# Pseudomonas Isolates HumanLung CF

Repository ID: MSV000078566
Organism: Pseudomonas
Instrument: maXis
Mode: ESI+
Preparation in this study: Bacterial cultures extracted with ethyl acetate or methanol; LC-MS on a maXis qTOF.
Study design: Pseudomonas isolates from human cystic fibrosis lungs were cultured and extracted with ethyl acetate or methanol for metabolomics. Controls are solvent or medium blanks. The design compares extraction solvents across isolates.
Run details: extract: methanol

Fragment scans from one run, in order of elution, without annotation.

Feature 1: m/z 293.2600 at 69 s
99.8970:4 102.1044:6 116.0679:4 118.9774:5 127.0955:7 132.0986:4 136.0750:5 140.0680:5 140.1067:5 142.1224:11 143.1220:4 159.8532:5 160.1324:100 161.1379:11 169.8790:4 211.1538:5 233.0717:5 233.1234:10 241.0730:5 242.0966:5 253.0655:5 259.1020:5 267.9090:5 273.2155:12 282.0985:5 291.1660:5 291.1932:4 291.2237:5

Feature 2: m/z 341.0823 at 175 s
85.9261:46 94.0627:47 95.0766:47 100.0203:48 136.0402:56 146.0265:75 167.0410:79 172.0431:100 196.0365:44 197.0574:52 206.0255:79 207.0312:43 208.0215:44 219.0614:53 223.0832:50 233.0565:55 239.0754:56 241.1472:49 248.0737:52 249.0304:55 272.2413:43 294.0895:52 307.0793:46 317.7910:56 324.0970:45 324.1500:48 331.2161:44 339.0212:43

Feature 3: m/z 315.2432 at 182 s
105.0364:29 109.0461:22 147.1151:22 173.0811:29 200.0630:19 213.0316:22 223.9384:19 229.0918:22 241.1690:20 257.0725:24 271.0184:19 272.0905:25 274.9929:20 276.9793:21 278.2553:20 286.1398:25 288.0546:22 295.1861:27 295.2271:21 295.2886:26 296.3426:23 297.3001:20 298.2191:19 298.6762:20 310.0398:22 310.9688:20 313.1982:30 313.2886:100

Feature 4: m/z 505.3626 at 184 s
81.1119:58 129.0070:51 140.1057:53 154.0804:57 185.1307:41 191.1177:62 215.1363:44 225.0688:63 247.0439:44 279.1599:84 281.1170:42 281.1938:52 283.2735:77 285.3191:58 287.0121:54 298.9788:60 303.1039:44 304.0156:48 314.2437:100 333.1745:44 336.0643:48 365.1079:42 389.2707:52 433.0789:84 459.0541:62 466.1888:42 499.9645:50 503.0718:54

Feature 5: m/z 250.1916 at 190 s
136.0055:74 138.0199:85 175.1498:96 182.7884:100 200.1248:87 209.0631:87 209.9443:81 214.8037:83

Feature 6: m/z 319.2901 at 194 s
87.0956:89 108.0758:68 145.0468:89 151.0943:70 151.1309:70 170.0994:100 188.1312:92 218.9966:77 222.8736:66 248.8640:72 254.1141:68 258.9802:85 265.0476:83 271.9918:85 294.9006:66 300.1458:85 310.6633:72 317.0962:92

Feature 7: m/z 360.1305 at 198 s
45.9862:11 121.0276:20 143.9706:8 166.8020:8 175.9327:8 183.0682:9 184.7951:8 205.0436:8 221.0697:19 226.0991:7 226.2098:8 234.8673:9 250.0771:8 250.3037:9 314.1045:49 315.1110:19 315.7974:9 316.1032:10 317.0911:10 318.0886:8 327.0767:28 341.8553:10 342.0990:28 343.1014:12 343.1588:10 346.0950:100 347.0967:25 358.1276:9

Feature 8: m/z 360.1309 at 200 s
89.8805:18 121.0284:28 125.9631:18 183.9036:18 195.0544:16 195.0916:17 199.9447:14 210.0797:15 213.0634:13 221.0661:43 222.0843:14 227.0844:15 231.9492:13 236.1099:16 243.1007:14 272.2939:13 298.8789:13 299.0827:16 308.1507:14 314.1067:69 315.1104:76 317.1211:17 327.0722:16 342.1019:20 343.1045:22 346.0955:100 347.0958:51 351.1920:13

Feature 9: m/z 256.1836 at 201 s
116.9678:11 124.0678:11 142.0648:10 145.0493:11 155.9258:10 156.0774:11 159.0655:100 160.0736:17 169.8843:12 170.0607:12 170.0944:12 172.0739:42 173.0809:12 184.0742:63 185.0831:30 186.0877:14 199.0949:18 200.1952:11 212.9299:9 213.9211:11 213.9589:9 214.9116:11 215.0866:10 237.2027:13 238.9341:11 239.1420:10 243.0574:10

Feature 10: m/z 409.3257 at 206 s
135.0025:45 137.0719:100 155.0797:59 160.1552:55 184.9357:57 199.2195:57 204.1442:47 206.0162:63 225.7462:53 248.1082:55 253.0908:43 279.0990:54 295.2185:42 296.3286:63 297.3364:46 314.0637:46 323.2336:46 328.1996:66 329.1013:53 333.9883:43 341.2633:59 347.0099:54 369.3245:53 389.7692:53 390.2682:54 393.3005:45 398.2719:45 407.2960:65

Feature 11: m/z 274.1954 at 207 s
92.8568:20 100.9597:16 130.0668:21 130.9191:17 138.0947:27 140.1057:18 144.0397:20 146.0551:25 152.8161:17 154.1199:19 158.0622:20 159.0674:100 160.1376:20 161.0655:20 162.0558:20 170.8139:21 172.0732:29 173.0863:23 175.0577:22 179.9642:20 186.0932:29 200.1041:21 214.1219:17 229.9960:17 230.9504:17 235.1693:20 245.0590:16 272.1620:18

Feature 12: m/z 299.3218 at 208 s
79.0324:2 97.1067:2 105.8924:2 109.1022:2 110.1019:2 135.1182:5 137.1354:3 152.8087:3 157.1779:2 184.9412:3 197.9410:2 207.1802:3 209.1580:2 228.2323:4 233.1842:2 259.8135:2 263.0594:2 274.1619:2 275.3359:2 280.2626:14 281.2677:5 282.2787:100 283.2812:19 285.2733:4 286.1834:2 296.2743:2 297.2890:22 297.3321:3

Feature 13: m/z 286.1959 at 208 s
132.0415:29 144.0972:27 150.1396:34 158.0597:27 159.0660:84 160.0708:37 162.0504:30 171.0688:31 172.0727:90 175.0576:25 178.9167:28 184.0775:64 188.0677:53 196.0760:69 199.0595:30 200.0807:29 204.1017:35 209.7569:31 211.0903:26 224.1075:25 241.0577:30 247.2409:33 265.0898:33 268.2603:72 270.2720:29 284.1139:28 284.1635:100 284.3117:28

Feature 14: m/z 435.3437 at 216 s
76.0871:31 108.0718:38 121.8748:32 137.0789:100 162.0518:28 171.0403:38 187.0714:26 196.1370:28 254.9619:38 286.1768:35 313.3628:31 323.2339:30 336.6592:35 395.6956:27 396.7887:30 413.2647:28 414.7950:39 415.2802:34 415.7803:29 416.2875:58 417.3076:28 418.3036:28 423.7903:27 424.3135:33 424.8026:36 425.0240:27 432.3028:37 432.8072:28

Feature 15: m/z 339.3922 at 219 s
113.0463:7 131.0559:8 173.0917:6 192.0597:6 216.9203:6 217.1870:6 228.0962:6 231.1503:6 242.1404:6 244.1880:6 247.8767:6 253.9972:7 277.6952:7 278.7173:6 279.2324:6 282.1424:8 294.0661:6 295.0906:8 303.3156:8 305.8608:6 322.3461:100 323.0589:6 323.2234:5 323.3461:39 324.3046:7 329.9903:6 337.1122:6 337.2364:7

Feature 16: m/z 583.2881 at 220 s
190.1262:5 270.1854:6 273.1191:6 279.1094:5 286.0323:5 296.3286:40 297.1256:4 297.3350:12 313.3570:100 314.3616:26 403.1853:6 430.3899:5 491.3409:4 492.1836:4 494.1911:5 495.1965:8 507.3323:6 508.2190:8 509.2090:10 510.2200:9 523.2430:6 525.2404:5 553.2110:14 554.1965:6 565.2463:11 566.2524:5 568.2325:11 569.2295:6

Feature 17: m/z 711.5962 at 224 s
151.1502:6 192.9428:7 234.7545:8 242.9519:8 248.0989:7 260.0060:8 264.1254:11 298.1502:9 313.3515:8 342.2197:6 371.2312:7 387.2406:100 388.2487:13 389.2420:46 389.7614:7 390.2464:14 391.3347:17 392.3236:16 422.8690:6 473.2388:9 481.1881:10 512.2416:7 536.1552:10 539.1584:7 575.5276:10 576.5208:7 619.4105:7 619.8216:8

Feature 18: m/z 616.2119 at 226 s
93.9258:9 135.0002:8 153.8729:9 158.0471:10 167.0796:8 185.1847:10 203.1873:8 290.8740:10 292.1655:10 293.1656:8 293.2093:43 294.1792:10 294.2137:10 295.2128:8 305.1404:7 310.1796:10 339.1274:9 345.1924:8 347.3022:100 347.3472:21 348.3057:12 349.1814:8 375.9418:9 428.9951:7 472.8534:7 558.2045:10

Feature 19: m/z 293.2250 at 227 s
62.9169:9 87.0623:9 98.0937:10 102.0904:10 114.1213:11 124.1100:11 127.8481:13 140.1104:28 141.8468:12 158.1229:11 159.0669:10 160.1343:100 160.9724:9 161.1539:9 172.0800:13 176.0674:12 186.0957:10 186.1310:10 186.8836:10 211.1887:12 232.8562:9 232.9291:13 245.0747:12 263.2790:13 269.9451:11 272.0970:10 273.2203:10 290.2977:10

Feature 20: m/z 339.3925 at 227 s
135.0050:3 139.9951:2 143.9659:3 172.8848:4 189.0795:3 196.2094:3 199.1803:3 221.8799:2 230.2858:2 245.1650:3 248.7449:2 251.0819:2 269.8830:3 275.0621:3 275.1413:4 287.0829:3 306.1737:3 321.8724:3 322.3460:24 323.3508:7 324.3831:3 328.2142:3 333.2291:2 337.0060:3 337.1064:3 337.2344:100 337.3159:5 337.6784:3

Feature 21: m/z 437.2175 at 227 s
138.9424:82 148.9912:56 161.0933:73 174.9603:61 223.0877:61 243.1008:56 252.0854:83 252.8789:86 277.1051:67 284.0502:79 291.2375:86 303.1074:83 313.3697:76 320.8560:58 327.9728:58 329.1918:62 329.9395:80 339.9306:55 361.8270:58 370.2315:61 371.3809:100 412.9452:67 426.8307:85 435.0953:83

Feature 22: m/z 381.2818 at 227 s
147.8616:39 158.9289:30 163.1224:31 163.9289:34 171.0090:30 171.0637:100 172.9502:33 173.0786:31 208.2039:42 220.8320:41 268.8675:29 278.9363:34 279.0227:30 299.8463:30 310.1343:38 316.1760:38 321.0021:42 339.2194:35 346.6693:49 358.9036:44 377.2240:38 377.6898:21 378.9958:34

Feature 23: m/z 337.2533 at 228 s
106.9455:13 159.0345:9 169.9753:9 175.9567:11 186.8322:9 189.0962:11 194.9075:11 230.0657:13 233.9173:10 246.2162:12 253.8515:9 262.0765:11 268.9787:10 269.0799:9 269.2986:11 294.1830:56 295.1863:19 296.1922:9 297.1449:10 306.8603:11 312.1948:13 320.3006:11 320.3291:13 322.3466:100 323.3502:12 335.2081:10 335.2482:19

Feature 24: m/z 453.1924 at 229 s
139.1115:6 156.0826:6 158.9316:6 193.8590:7 221.1516:5 252.7811:7 265.9137:8 271.1235:6 280.2740:6 294.1276:6 311.2574:100 312.2662:11 313.3525:6 355.1784:5 369.0193:6 384.1731:5 388.9297:6 393.0014:6 395.0471:5 434.2330:6 434.3242:6 449.7677:5

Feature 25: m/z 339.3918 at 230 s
112.9258:9 123.8398:8 154.8967:8 167.9683:14 179.0474:9 189.0059:12 191.9357:8 206.8283:13 221.0362:10 246.0071:11 257.9635:10 273.7967:10 280.0908:9 296.1856:10 297.1654:8 298.0341:6 305.7808:9 310.1766:8 322.3475:73 323.3513:43 323.7725:7 335.9188:8 336.9661:12 337.1743:14 337.2341:100 337.2766:13

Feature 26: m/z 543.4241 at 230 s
62.9343:2 213.0405:2 251.0002:2 253.9941:2 270.1855:12 271.1886:3 272.2008:100 273.0762:3 273.2042:30 273.2406:2 273.2932:3 274.2058:3 286.2747:2 288.1908:2 314.3711:2 363.7220:2 372.8242:2 400.2404:2 437.1902:3 480.4722:2 498.5075:2

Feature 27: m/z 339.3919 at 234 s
88.0434:5 95.9458:5 99.9865:5 131.9958:6 134.9587:4 167.1285:5 185.1740:6 207.9139:7 233.0748:6 250.0079:6 252.0948:5 252.2496:6 263.3144:5 265.2194:5 269.1121:7 273.9741:5 282.1416:5 283.1522:5 299.9668:6 322.0187:6 322.3463:100 323.3499:15 323.3996:5 324.3539:9 325.0355:5 329.0906:4 337.1154:5 337.2351:53

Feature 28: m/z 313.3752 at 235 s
91.8645:4 98.9943:4 126.0392:4 134.0842:4 135.0027:4 149.0622:4 160.0773:4 170.0945:5 193.1697:4 198.9698:4 209.2387:5 210.0482:4 214.8738:4 214.9205:4 218.0821:4 220.0463:4 253.9844:4 263.7830:4 265.1419:4 266.9137:3 290.1284:4 296.3008:11 296.3304:100 297.3359:22 298.3456:4

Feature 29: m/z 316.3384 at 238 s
61.0871:22 79.9621:19 95.0845:18 97.0482:17 102.0603:21 106.0864:18 155.1369:20 170.9857:17 186.0551:18 192.1231:24 196.0953:18 197.1519:18 208.9683:28 226.0694:17 230.8297:23 241.1969:19 274.9138:20 289.2311:19 290.8372:20 296.3221:27 297.3358:68 298.1966:32 298.3375:36 305.3216:17 309.7597:18 313.3630:31 314.2228:18 314.3613:100

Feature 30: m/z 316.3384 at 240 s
81.0206:18 104.0599:15 106.0854:61 109.0565:21 144.0138:21 147.0741:16 170.0945:23 170.8973:16 173.8228:18 178.9249:16 207.0458:18 213.1130:22 215.2181:20 226.1173:18 228.1653:20 234.7730:18 243.7342:16 247.8171:16 250.9528:18 269.1711:19 296.2914:16 297.3381:65 298.1951:18 299.1992:39 311.2989:17 313.3241:15 313.3542:16 314.3616:100
